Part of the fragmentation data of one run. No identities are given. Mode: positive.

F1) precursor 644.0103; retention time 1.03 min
strong (>30%): 644.0110 602.0271
medium (5-30%): 639.9519 619.9648 599.9539 562.0214 519.0253 502.0145 460.9890 410.8185

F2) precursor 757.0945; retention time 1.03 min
strong (>30%): 644.0076
medium (5-30%): 713.9650 711.9321 646.0116 645.0026 643.9387 564.0012 560.8926 540.0112 191.0004

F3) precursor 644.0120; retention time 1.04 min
strong (>30%): 644.0151 602.0175
medium (5-30%): 601.9496 555.8290 518.0346 475.9890 374.9994 371.9778 260.1241 183.9798

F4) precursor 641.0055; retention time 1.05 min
strong (>30%): 602.0207
medium (5-30%): 640.9966 638.5250 603.0160 580.8722 566.0855 537.9973 477.9743 425.0783 340.0934

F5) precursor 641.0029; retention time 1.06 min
strong (>30%): 602.0238
medium (5-30%): 641.0000 603.0494 546.1575 539.9879 538.0028 518.0032 517.9611 291.0096 232.7699

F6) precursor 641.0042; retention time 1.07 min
strong (>30%): 641.0062 602.0253
medium (5-30%): 615.9771 539.9985 477.9807 433.9254 312.8394 311.0129 291.9704 280.8805

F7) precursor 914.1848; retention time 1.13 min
strong (>30%): 293.1691
medium (5-30%): 736.1511 728.5971 644.0449 643.9899 568.8997 561.0043 294.1733 291.1493 122.9841

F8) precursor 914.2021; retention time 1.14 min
strong (>30%): 294.1748 293.1721
medium (5-30%): 871.9718 644.0560 644.0058 539.4073 517.9905 295.1816 291.1646 288.1002

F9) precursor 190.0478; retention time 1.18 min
strong (>30%): 162.0520 144.0426
medium (5-30%): 163.0536 162.0262 159.0755 145.0445 117.0522 116.9628 116.0436
weak (<5%): 148.0934

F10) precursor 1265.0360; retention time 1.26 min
strong (>30%): 644.0154
medium (5-30%): 1169.5352 842.8068 646.0046 645.0096 403.8881 273.1389 249.1537 175.0393 140.0691

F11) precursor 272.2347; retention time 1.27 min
strong (>30%): 227.1752 209.1608 100.1098
medium (5-30%): 228.1720 201.0037 178.8901 123.0416 114.0516 101.1070
weak (<5%): 247.3047

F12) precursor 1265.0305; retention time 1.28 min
strong (>30%): 644.0096
medium (5-30%): 1091.6831 831.3566 646.0120 644.9998 604.7086 588.7248 582.7502 460.2395 173.0781

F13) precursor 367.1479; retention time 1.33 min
strong (>30%): 156.1022
medium (5-30%): 341.2226 321.1490 304.1370 268.0986 204.1017 178.0441 157.1029 154.0822 96.0788

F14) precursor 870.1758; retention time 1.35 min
strong (>30%): 249.1579
medium (5-30%): 772.9617 762.8329 721.9297 574.2098 543.9828 516.9474 251.1779 250.1600 158.9663

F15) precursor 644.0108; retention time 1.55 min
strong (>30%): 644.0076 603.0328 602.0172
medium (5-30%): 582.0000 577.9524 562.0016 558.0157 540.9709 344.0231 331.9550

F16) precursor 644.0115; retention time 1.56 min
strong (>30%): 644.0126
medium (5-30%): 640.9710 632.7462 602.0364 455.9495 366.8210 338.0099 300.9795 274.9254 186.9579

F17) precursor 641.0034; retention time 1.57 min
strong (>30%): 603.0269 602.0206
medium (5-30%): 640.9998 622.0321 549.0176 507.9180 504.8044 482.8138 334.8558 319.9893

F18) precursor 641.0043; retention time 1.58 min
strong (>30%): 602.0233
medium (5-30%): 641.0054 637.9709 603.0130 582.0183 562.0140 538.0237 517.8944 450.7649 138.9885

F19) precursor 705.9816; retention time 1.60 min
strong (>30%): 705.9843 645.0125 644.0294 643.9966 602.0175
medium (5-30%): 686.9078 639.0162 622.0192 585.0986 270.0060

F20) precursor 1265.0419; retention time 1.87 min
strong (>30%): 644.0114
medium (5-30%): 1148.7726 921.6268 663.9683 645.0178 643.9453 643.8387 586.0905 525.6901 514.9520

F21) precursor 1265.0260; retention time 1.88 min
strong (>30%): 644.0086
medium (5-30%): 884.5383 797.8399 649.4771 645.0746 645.0058 644.0941 621.2134 494.8532 486.7029

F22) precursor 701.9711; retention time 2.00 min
strong (>30%): 644.0096
medium (5-30%): 625.9068 602.0275 584.0879 540.0084 431.1663 374.1208 364.8314 260.9630 140.0748

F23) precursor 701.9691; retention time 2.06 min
strong (>30%): 644.0103
medium (5-30%): 645.0418 639.9629 631.0314 601.9860 582.0276 522.7170 502.3400 478.7429 240.9657

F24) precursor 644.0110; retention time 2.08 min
strong (>30%): 644.0110 602.0327
medium (5-30%): 639.9760 582.0255 528.1702 496.8148 405.9465 393.3372 306.0222 287.8959

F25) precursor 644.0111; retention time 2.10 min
strong (>30%): 644.0107 602.0218
medium (5-30%): 639.9483 568.6403 540.0103 455.9591 339.9510 331.1147 314.9354 236.0317

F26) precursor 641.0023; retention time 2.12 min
strong (>30%): 602.0248
medium (5-30%): 603.0202 601.7406 582.9998 581.9775 535.2151 479.8693 457.7388 393.9633 304.9742

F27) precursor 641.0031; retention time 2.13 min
strong (>30%): 602.0212
medium (5-30%): 640.9971 604.0430 603.0280 594.0961 563.8987 359.2507 311.0438 269.9996 246.9168

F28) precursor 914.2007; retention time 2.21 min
strong (>30%): 293.1670
medium (5-30%): 818.9149 672.6664 644.0215 643.9404 555.1750 294.1863 291.1512 290.2013 272.0989

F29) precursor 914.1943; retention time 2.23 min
strong (>30%): 293.1734
medium (5-30%): 644.0227 643.9688 595.9925 582.0287 529.0908 326.0506 295.1957 294.1739 291.1547

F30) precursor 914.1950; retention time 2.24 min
strong (>30%): 293.1696
medium (5-30%): 644.0197 622.0377 294.1559 292.2087 292.1756 291.1550 289.1702 278.9266 164.0335

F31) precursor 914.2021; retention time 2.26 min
strong (>30%): 293.1707
medium (5-30%): 722.9643 644.0148 574.6640 553.6792 505.9985 450.4442 297.1444 294.1724 291.1533

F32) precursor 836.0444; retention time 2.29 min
strong (>30%): 215.0254
medium (5-30%): 735.1643 698.8214 644.0016 584.7991 403.4554 217.0242 216.0312 215.9748 145.9828

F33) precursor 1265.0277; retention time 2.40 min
strong (>30%): 644.0071
medium (5-30%): 1113.2462 645.0186 641.3397 622.0400 621.7873 599.8454 570.9761 226.9217 216.1322

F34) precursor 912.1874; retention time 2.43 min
strong (>30%): 644.0166 291.1505
medium (5-30%): 645.0250 526.1028 492.8249 308.0084 293.1711 292.1602 289.1354 132.9861

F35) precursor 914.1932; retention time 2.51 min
strong (>30%): 644.0087 293.1707 292.1586 291.1557
medium (5-30%): 645.0219 354.0458 294.1708 293.2267
weak (<5%): 291.1059 290.0540

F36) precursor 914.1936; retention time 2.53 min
strong (>30%): 644.0110 293.1722 291.1574
medium (5-30%): 645.0283 294.1843 292.1585 291.0642
weak (<5%): 806.8542 693.1095 456.4753

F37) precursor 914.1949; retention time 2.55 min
strong (>30%): 293.1715
medium (5-30%): 644.0145 294.1700 291.1518
weak (<5%): 750.4042 542.9454 512.1471 494.8963 473.9417 292.1549

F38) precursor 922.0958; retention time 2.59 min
strong (>30%): 301.0702
medium (5-30%): 785.1699 756.8009 584.9179 517.1265 451.0721 436.1211 303.0603 302.0713 279.0340

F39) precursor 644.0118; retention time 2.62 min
strong (>30%): 644.0121 602.0262
medium (5-30%): 640.9710 553.1563 538.0269 519.0143 460.7705 455.9861 435.9753 204.9718

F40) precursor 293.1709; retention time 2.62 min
strong (>30%): 291.1487 228.1168 205.1374 197.1273 165.0140 164.0916 114.9494
medium (5-30%): 264.1415

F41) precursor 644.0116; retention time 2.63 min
strong (>30%): 644.0083 602.0257
medium (5-30%): 619.9572 617.9304 601.9648 582.0234 562.0048 385.7603 331.9525 127.0007

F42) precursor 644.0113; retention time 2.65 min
strong (>30%): 644.0060 602.0251
medium (5-30%): 582.0457 538.0111 478.9301 476.1047 427.0458 395.9635 339.0716 253.0370

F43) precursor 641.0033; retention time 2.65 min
strong (>30%): 641.0128 602.0215
medium (5-30%): 623.0312 604.0188 582.0163 479.0792 379.1640 324.0997 257.0453 169.0078

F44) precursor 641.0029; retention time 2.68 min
strong (>30%): 602.0278
medium (5-30%): 641.0123 638.0035 603.0366 589.0735 527.2610 527.1932 455.1332 448.1411 140.0761

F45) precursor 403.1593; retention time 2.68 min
strong (>30%): 220.0954
medium (5-30%): 321.2115 224.0527 221.0989 218.9640 213.0694 194.9088 169.0477 156.1025 105.0340

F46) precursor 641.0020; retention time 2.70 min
strong (>30%): 641.0079 602.0170
medium (5-30%): 603.0102 583.0101 487.1230 477.9771 352.2342 301.0633 298.0412 293.1415

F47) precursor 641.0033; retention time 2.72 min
strong (>30%): 641.0040 602.0236
medium (5-30%): 603.0375 602.2177 582.0040 562.0093 540.0141 517.9969 468.1294 165.9379

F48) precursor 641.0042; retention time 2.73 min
strong (>30%): 603.0313 602.0275
medium (5-30%): 619.9612 582.0410 539.9963 535.1399 371.9738 340.1525 330.9875 310.9937

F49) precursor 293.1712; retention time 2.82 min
strong (>30%): 293.1691
medium (5-30%): 275.1575
weak (<5%): 276.1655 253.1199 249.0878 218.0569 207.9448 142.0869 119.0738 97.0674

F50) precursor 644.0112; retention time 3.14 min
strong (>30%): 644.0134 602.0207
medium (5-30%): 639.9742 582.0150 521.9872 518.0010 394.0493 288.9114 274.9336 250.1602

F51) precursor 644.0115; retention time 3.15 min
strong (>30%): 644.0162 602.0248 582.0203 539.9955
medium (5-30%): 637.9734 540.0978 538.0027 518.0172 335.1561 282.9722

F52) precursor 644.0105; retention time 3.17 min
strong (>30%): 602.0220
medium (5-30%): 604.0352 603.0297 600.1259 582.0261 562.0078 540.9993 540.0003 518.0036 462.1778

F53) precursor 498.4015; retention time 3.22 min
strong (>30%): 454.3456 453.3421 435.3359 326.2769 226.1876 210.1488 209.1603
medium (5-30%): 436.3331 319.9307 276.1651

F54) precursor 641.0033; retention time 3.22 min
strong (>30%): 602.0290
medium (5-30%): 641.0079 603.0399 602.1588 582.0203 554.1672 539.9969 456.0075 253.9211 230.9635

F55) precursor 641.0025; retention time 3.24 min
strong (>30%): 641.0054 602.0258
medium (5-30%): 608.2959 603.0331 582.0048 540.0027 491.9406 302.8190 284.0230 282.9006

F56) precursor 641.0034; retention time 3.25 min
strong (>30%): 602.0203
medium (5-30%): 604.0333 603.3593 603.0336 477.9864 455.9850 346.1129 329.9907 279.1668 185.0865

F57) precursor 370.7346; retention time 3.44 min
strong (>30%): 355.1812 324.1407 307.9782 300.9940 299.9774 268.0953 266.0470 215.0762 148.0169 124.0784

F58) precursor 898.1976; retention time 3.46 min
strong (>30%): 277.1767
medium (5-30%): 644.0114 278.1812 278.1344 218.1128
weak (<5%): 645.0226 570.5648 459.4455 278.1024 277.2631

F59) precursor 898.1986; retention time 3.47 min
strong (>30%): 277.1756
medium (5-30%): 644.0073 278.1801 278.1333 218.1132
weak (<5%): 645.0246 279.1821 275.1581

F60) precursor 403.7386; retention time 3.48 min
strong (>30%): 327.1871 262.1277 261.1406 241.1532 221.1342 220.9429 177.1107 162.1337 133.0887 125.0568

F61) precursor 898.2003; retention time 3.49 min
strong (>30%): 277.1759
medium (5-30%): 644.0115 278.1777
weak (<5%): 654.2998 645.0195 279.1769 279.1306 278.1360 218.1129

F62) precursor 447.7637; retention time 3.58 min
strong (>30%): 253.1580 177.1092 167.0830 148.0224 133.1424 133.0840
medium (5-30%): 374.1206 324.0768 321.1228 233.0835

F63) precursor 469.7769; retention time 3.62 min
strong (>30%): 361.9501 255.9456 196.0825 177.1092 144.0731 133.0824 124.0745 115.0844
medium (5-30%): 383.9987 221.1396

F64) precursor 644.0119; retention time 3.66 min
strong (>30%): 644.0134 602.0219
medium (5-30%): 639.9867 603.0294 582.3104 520.0051 393.9654 292.0642 185.9480 125.9879

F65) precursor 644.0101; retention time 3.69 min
strong (>30%): 644.0078 602.0334
medium (5-30%): 640.9954 623.0040 604.0182 603.0225 318.9898 314.9489 156.0753 140.0688

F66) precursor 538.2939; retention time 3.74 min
strong (>30%): 538.2951
medium (5-30%): 535.3045 409.2032 268.9348 259.1171 213.1212 188.1075 177.1092 166.0850 133.0862

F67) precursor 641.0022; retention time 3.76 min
strong (>30%): 602.0263
medium (5-30%): 640.9987 615.1624 603.0402 582.0127 517.9963 416.0921 338.9965 288.9871 221.0460

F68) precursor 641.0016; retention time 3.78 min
strong (>30%): 602.0214
medium (5-30%): 641.0090 603.0568 603.0133 582.0139 520.0022 504.5114 413.2642 329.9924 131.0686

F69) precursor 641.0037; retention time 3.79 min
strong (>30%): 602.0258
medium (5-30%): 603.0206 601.9354 596.3948 581.9831 569.8737 541.0024 445.0981 414.9539 334.0916

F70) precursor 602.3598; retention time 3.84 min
strong (>30%): 177.1091 133.0831
medium (5-30%): 542.0318 463.9420 391.0659 348.1133 221.1317 210.1151 178.1175 124.0809

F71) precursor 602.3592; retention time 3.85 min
strong (>30%): 177.1101 133.0834
medium (5-30%): 498.7705 463.2519 338.1891 221.1361 168.1054 155.0980 131.0717 111.0723

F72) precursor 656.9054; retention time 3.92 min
strong (>30%): 177.1125 133.0835
medium (5-30%): 622.0138 456.4132 221.1307 188.1033 180.9327 179.1218 175.0989 124.0772

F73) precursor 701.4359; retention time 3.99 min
strong (>30%): 644.0184 177.1099
medium (5-30%): 652.3484 618.3726 574.9256 348.8281 332.1721 310.1710 133.0838 131.0662

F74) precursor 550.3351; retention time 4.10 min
strong (>30%): 177.1057 133.0835
medium (5-30%): 459.2624 375.2226 362.9829 221.1385 185.0876 174.0817 146.0921 131.0659

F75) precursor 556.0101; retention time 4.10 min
strong (>30%): 177.1086 133.0836
medium (5-30%): 481.2635 426.1898 420.7896 385.4525 309.1866 146.0876 145.0754 144.0770

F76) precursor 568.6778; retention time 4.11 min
strong (>30%): 133.0837
medium (5-30%): 375.2020 221.1396 177.1152 155.0976 150.8898 146.0902 144.0770 134.0930 102.0653

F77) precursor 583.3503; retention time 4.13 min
strong (>30%): 177.1112 134.0895 133.0847
medium (5-30%): 558.0393 499.5070 232.1339 188.1036 178.1113 160.0507 157.0889

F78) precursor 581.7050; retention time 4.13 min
strong (>30%): 177.1101 133.0838 102.0652
medium (5-30%): 569.3329 448.7048 436.9785 337.0879 249.0179 188.0783 178.1166

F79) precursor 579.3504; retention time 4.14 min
strong (>30%): 177.1105 134.0880 133.0835
medium (5-30%): 521.0745 287.1760 217.0826 195.1193 175.0991 124.0811 103.0676

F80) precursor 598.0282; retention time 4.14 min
strong (>30%): 177.1125 133.0848
medium (5-30%): 595.3372 294.7039 284.1923 221.1468 210.1229 175.0946 166.0891 155.0991

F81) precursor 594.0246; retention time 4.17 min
strong (>30%): 177.1099 146.0905 133.0833 124.0786
medium (5-30%): 549.0406 346.1551 190.0850 117.0903 115.0765 102.0702

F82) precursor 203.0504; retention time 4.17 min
strong (>30%): 186.0501 185.0412
medium (5-30%): 187.0502 186.0870 141.0882 109.0075 96.9358

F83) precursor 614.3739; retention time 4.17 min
strong (>30%): 221.1404 177.1097 133.0830 117.0938
medium (5-30%): 614.3779 309.1886 254.1383 189.8330 166.0850 146.0966

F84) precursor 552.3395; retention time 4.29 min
strong (>30%): 177.1087 133.0838
medium (5-30%): 481.2619 309.1926 284.1826 283.0323 278.1459 210.1138 124.0798 115.0762

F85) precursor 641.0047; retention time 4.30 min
strong (>30%): 602.0253
medium (5-30%): 604.0020 603.0303 602.0902 540.0214 469.0905 351.1754 257.1218 221.1415 133.0851

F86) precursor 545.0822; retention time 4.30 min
strong (>30%): 177.1149 133.0838
medium (5-30%): 525.2888 466.3020 450.7458 243.1540 195.1205 144.0695 130.0435 111.0695

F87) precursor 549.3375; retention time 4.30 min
strong (>30%): 177.1092 133.0831
medium (5-30%): 513.3359 504.2747 422.9873 385.4656 200.9583 196.0826 188.1041 102.0649

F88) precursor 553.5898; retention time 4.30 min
strong (>30%): 221.1331 177.1101 133.0846
medium (5-30%): 528.6021 393.2078 325.1191 210.1065 188.1074 166.0870 124.0774

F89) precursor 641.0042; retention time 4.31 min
strong (>30%): 641.0013 602.0187
medium (5-30%): 594.9875 582.0021 539.9956 473.1091 464.4457 309.9919 102.0653 98.9169

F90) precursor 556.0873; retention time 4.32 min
strong (>30%): 133.0837 102.0667
medium (5-30%): 481.2524 379.0600 245.1271 210.1186 177.1073 175.0906 146.0893 124.0831

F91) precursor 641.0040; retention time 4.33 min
strong (>30%): 602.0171
medium (5-30%): 602.2753 582.0275 278.0888 239.0816 221.1326 196.8848 177.1068 161.1138 134.1016

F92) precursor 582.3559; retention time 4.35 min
strong (>30%): 371.2179 265.1698 221.1275 218.0920 177.1098 133.0847
medium (5-30%): 481.2593 416.2057 212.1293 197.0371

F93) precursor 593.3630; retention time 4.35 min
strong (>30%): 177.1112 133.0844
medium (5-30%): 350.1927 305.8730 188.1022 175.0922 124.0789 117.0919 111.0696 102.0682

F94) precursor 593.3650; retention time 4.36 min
strong (>30%): 177.1106 133.0859 102.0640
medium (5-30%): 282.1864 221.1386 196.0792 179.0367 177.2014 146.0905 124.0799

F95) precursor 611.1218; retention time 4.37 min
strong (>30%): 133.0832
medium (5-30%): 243.1299 177.1110 166.0867 155.0891 146.0969 124.0814 115.0742 111.0723 102.0640

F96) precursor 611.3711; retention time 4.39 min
strong (>30%): 177.1126 133.0831 124.0820
medium (5-30%): 514.6528 432.2905 225.0863 221.1359 155.0958 134.0845 131.0695

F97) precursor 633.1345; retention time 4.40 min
strong (>30%): 177.1119 133.0829
medium (5-30%): 221.1392 188.0968 174.0680 146.0909 144.0751 124.0798 115.0759 102.0670

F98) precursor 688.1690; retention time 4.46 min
strong (>30%): 177.1132 133.0845
medium (5-30%): 254.1386 221.1360 214.0503 179.0293 155.0953 144.0724 117.0892 102.0672

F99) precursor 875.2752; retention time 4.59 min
strong (>30%): 251.1236 177.1098 133.0836
medium (5-30%): 644.0111 309.1895 265.1635 221.1409 155.0977 117.0887 102.0641

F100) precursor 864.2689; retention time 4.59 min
strong (>30%): 177.1117 133.0842
medium (5-30%): 547.3492 309.1835 265.1624 221.1390 199.1252 178.1138 175.0930 113.0618

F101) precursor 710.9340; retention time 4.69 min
strong (>30%): 221.1387 177.1110 133.0839
medium (5-30%): 265.1623 178.1137 175.0925 166.0919 146.0919 124.0814 102.0636

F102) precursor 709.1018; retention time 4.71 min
strong (>30%): 221.1378 177.1099 133.0861
medium (5-30%): 309.1865 260.2074 222.1547 205.8680 124.0752 116.0688 113.0604

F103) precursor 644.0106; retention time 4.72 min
strong (>30%): 644.0141 639.9742 602.0178 177.1113 133.0868 124.0787
medium (5-30%): 350.1866 321.2463 166.0852 145.0163

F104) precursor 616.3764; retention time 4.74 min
strong (>30%): 549.6301 540.0236 477.9915 437.2237 164.0879 145.0614 133.0825
medium (5-30%): 217.0661 116.0700 102.0637

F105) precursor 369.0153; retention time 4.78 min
strong (>30%): 366.3762 354.0525 341.2233 315.1529 306.0216 298.9825 289.2464 274.9547 225.0672 184.8252

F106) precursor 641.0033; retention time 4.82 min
strong (>30%): 603.0262 602.0311
medium (5-30%): 641.0104 631.5001 579.2880 494.2511 481.0197 402.9809 285.1330 102.0649

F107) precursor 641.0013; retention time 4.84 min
strong (>30%): 640.9990 602.0190
medium (5-30%): 603.0197 540.0136 522.0016 505.2638 455.9874 184.0634 177.1143 133.0839

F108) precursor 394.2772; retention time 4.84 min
strong (>30%): 232.1691
medium (5-30%): 269.9717 233.1791 233.0191 150.0895 150.0262 134.0680 133.0618 130.1575 100.1062

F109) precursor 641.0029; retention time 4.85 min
strong (>30%): 603.0354 602.0249
medium (5-30%): 583.2700 582.0454 539.8468 177.1098 175.0759 172.1324 172.0901 124.0769

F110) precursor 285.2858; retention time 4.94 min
strong (>30%): 240.2331
medium (5-30%): 251.0927 241.2331 239.9793 235.0786 187.8525 173.1052 135.0137 109.0916 98.9801

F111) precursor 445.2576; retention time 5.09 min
strong (>30%): 188.1440
medium (5-30%): 388.1207 372.4601 321.8740 260.1878 236.0282 229.1205 191.0416 164.1473 105.0696

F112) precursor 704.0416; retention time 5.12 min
strong (>30%): 644.0012
medium (5-30%): 701.3243 645.0564 605.9637 501.1625 465.2700 351.1196 272.1539 245.0548 198.9677

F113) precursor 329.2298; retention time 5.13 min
strong (>30%): 329.2305
medium (5-30%): 310.8520 265.2211 228.8592 224.9873 197.9064 188.1026 169.9937 149.0979 138.0553

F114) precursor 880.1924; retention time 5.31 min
strong (>30%): 259.1670
medium (5-30%): 820.2291 756.3979 661.2649 644.0526 644.0125 497.7051 497.6583 396.9472 260.1737

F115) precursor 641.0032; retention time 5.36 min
strong (>30%): 602.0237
medium (5-30%): 641.0074 592.9805 579.2448 548.9631 339.9977 322.0754 154.0164 143.0837 133.0820

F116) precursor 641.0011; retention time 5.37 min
strong (>30%): 603.0584 602.0264 582.0187
medium (5-30%): 622.0340 602.2342 593.1341 480.8928 414.1275 410.7997 335.2654

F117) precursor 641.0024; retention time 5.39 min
strong (>30%): 641.0028 603.0290 602.0139
medium (5-30%): 636.1123 602.2891 437.1938 349.0051 286.0670 177.1099 172.9583

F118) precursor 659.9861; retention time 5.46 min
strong (>30%): 325.1900 209.1145 135.0779
medium (5-30%): 659.9905 602.0166 493.2550 326.1726 301.9996 300.1736 133.0834

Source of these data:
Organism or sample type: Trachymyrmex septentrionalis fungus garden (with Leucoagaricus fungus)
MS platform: maXis
Study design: Fungus gardens of the ant Trachymyrmex septentrionalis were collected from colonies at several sites and extracted with dichloromethane-methanol. The study is a survey of fungus garden chemistry by LC-MS/MS, with solvent blanks and standard mixes as controls.
Extract: dichloromethane-methanol 2:1
Setting: Georgia (colony collection site)
Material: fungus garden
Method: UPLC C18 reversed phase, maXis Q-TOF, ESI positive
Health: healthy
Latitude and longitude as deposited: 33.08 N, 81.77 W
Dataset: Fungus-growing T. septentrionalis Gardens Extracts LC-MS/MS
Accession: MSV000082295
